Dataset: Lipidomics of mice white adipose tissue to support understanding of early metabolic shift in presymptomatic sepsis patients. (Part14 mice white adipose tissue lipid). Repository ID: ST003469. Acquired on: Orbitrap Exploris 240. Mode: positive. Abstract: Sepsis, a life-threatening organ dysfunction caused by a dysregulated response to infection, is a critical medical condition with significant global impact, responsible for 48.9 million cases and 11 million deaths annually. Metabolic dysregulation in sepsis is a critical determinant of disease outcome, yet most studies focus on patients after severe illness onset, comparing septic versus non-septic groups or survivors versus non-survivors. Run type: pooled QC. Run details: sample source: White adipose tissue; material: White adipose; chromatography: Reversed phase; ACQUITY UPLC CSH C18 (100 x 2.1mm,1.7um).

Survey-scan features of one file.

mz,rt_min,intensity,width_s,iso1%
850.783,16.06,5.4e5,4,61
841.668,16.07,1.4e6,5,56
825.694,16.08,2.8e6,5,58
876.799,16.09,3.1e6,5,50
1452.477,16.09,2.0e6,3,134
862.786,16.09,1.3e6,5,64
888.802,16.10,5.9e6,5,62
867.684,16.10,4.6e6,4,61
900.279,16.12,2.2e6,3,86
899.279,16.12,1.0e6,4,-
1063.302,16.13,7.1e6,3,186
203.086,16.15,8.3e5,5,-
962.703,16.15,6.7e5,5,59
202.078,16.16,4.1e6,5,13
982.881,16.16,9.5e5,5,87
913.798,16.16,9.4e5,4,-
968.865,16.16,8.4e5,4,76
912.800,16.16,6.6e5,4,-
924.801,16.17,2.5e6,7,84
971.731,16.17,6.4e5,4,47
782.723,16.18,6.4e5,9,51
980.864,16.20,7.0e5,5,58
1424.391,16.22,1.7e6,4,137
929.757,16.22,8.2e5,5,61
945.723,16.22,5.6e5,9,57
1100.313,16.24,4.6e6,3,204
936.789,16.25,2.0e6,4,124
936.289,16.25,1.1e6,4,-
860.771,16.26,2.3e6,4,62
865.726,16.26,1.1e6,4,61
891.742,16.27,8.4e5,5,64
881.700,16.27,6.1e5,5,63
886.786,16.28,1.7e6,5,62
1137.822,16.35,6.8e6,3,152
850.728,16.35,2.9e6,3,55
1137.321,16.35,2.8e6,3,-
834.754,16.36,7.1e6,3,55
885.861,16.36,6.2e6,4,61
871.846,16.36,3.4e6,4,61
857.830,16.36,2.1e6,4,55
828.792,16.36,1.3e6,4,-
827.710,16.37,1.8e6,4,58
973.298,16.37,1.2e6,3,181
864.801,16.37,8.0e5,5,66
843.684,16.37,7.4e5,4,62
822.755,16.39,5.3e6,4,53
796.739,16.39,1.5e6,6,55
1499.411,16.39,8.4e5,3,-
852.797,16.39,7.0e5,5,50
853.726,16.40,7.0e6,6,55
869.700,16.40,2.7e6,5,59
878.812,16.40,2.1e6,5,49
890.818,16.41,4.7e6,5,61
915.816,16.41,6.4e5,5,-
895.715,16.42,6.8e6,5,61
202.078,16.42,3.2e6,5,11
203.086,16.42,7.8e5,4,-
921.731,16.44,6.1e6,5,63
926.817,16.44,4.6e6,5,67
970.878,16.44,5.5e5,5,70
982.880,16.45,1.2e6,4,74
968.865,16.45,6.7e5,4,81
1174.331,16.46,2.5e6,3,214
931.773,16.46,1.0e6,4,73
947.747,16.46,7.7e5,3,58
1010.808,16.50,1.8e6,4,131
1010.307,16.50,8.3e5,4,-
810.755,16.52,6.4e5,9,62
862.786,16.54,8.0e5,5,61
1211.841,16.56,3.6e6,4,165
1211.340,16.56,1.5e6,4,-
888.802,16.56,1.0e6,5,66
1047.817,16.61,1.3e6,3,139
1047.317,16.61,6.4e5,3,-
1248.349,16.66,1.0e6,3,217
881.757,16.67,6.8e6,5,58
906.848,16.67,4.4e6,4,57
918.849,16.67,3.4e6,5,72
855.741,16.67,3.2e6,4,59
897.731,16.67,2.8e6,5,67
824.770,16.67,2.6e6,5,54
892.833,16.67,1.7e6,4,58
880.832,16.67,1.4e6,5,48
871.715,16.67,1.4e6,4,57
829.725,16.67,9.1e5,5,54
958.880,16.69,6.4e6,5,63
907.773,16.69,5.5e6,5,60
944.864,16.69,2.8e6,5,68
930.846,16.69,2.3e6,5,60
928.833,16.70,3.2e6,4,59
923.747,16.70,2.7e6,5,60
984.895,16.70,1.1e6,4,68
933.789,16.71,9.8e5,4,62
949.762,16.71,7.0e5,3,47
970.880,16.71,5.7e5,4,66
1084.827,16.72,9.8e5,4,142
1285.360,16.75,6.6e5,3,249
1338.277,16.85,1.8e6,4,100
1333.323,16.86,1.3e6,3,100
369.352,16.86,1.2e6,3,27
